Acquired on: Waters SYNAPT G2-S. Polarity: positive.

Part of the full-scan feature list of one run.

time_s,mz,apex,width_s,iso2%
1361,240.231,1.8e2,5,-
1361,331.213,2.0e2,6,-
1361,256.964,2.0e2,7,-
1361,194.117,1.6e2,5,-
1361,447.269,1.5e2,3,-
1362,171.150,2.9e2,1,-
1362,149.023,1.6e2,3,-
1365,279.092,2.2e2,5,-
1366,477.266,1.3e2,1,-
1366,301.286,2.2e2,1,-
1366,139.123,2.5e2,6,-
1366,171.113,1.8e2,2,-
1367,240.232,2.2e2,7,-
1367,156.077,1.7e2,5,-
1367,491.270,2.4e2,1,-
1367,325.211,1.7e2,1,-
1367,492.281,1.4e2,2,-
1368,373.313,2.0e2,2,-
1368,205.162,1.4e2,2,-
1369,199.182,1.6e2,1,-
1369,125.107,1.9e2,2,-
1369,412.281,1.4e2,3,-
1370,150.113,1.9e2,2,-
1370,513.308,1.4e2,1,-
1371,301.283,2.5e2,2,-
1371,466.315,2.3e2,5,-
1371,430.296,1.6e2,1,-
1371,279.093,2.1e2,2,-
1372,167.154,2.5e2,4,-
1372,331.214,2.4e2,1,-
1372,194.116,1.4e2,2,-
1372,149.024,1.8e2,3,-
1372,291.133,1.4e2,2,-
1373,301.285,2.6e2,1,-
1373,59.061,2.1e2,1,-
1373,156.077,1.4e2,2,-
1373,230.249,1.5e2,2,-
1373,448.259,1.4e2,2,-
1373,301.283,1.7e2,2,-
1373,331.216,1.6e2,1,-
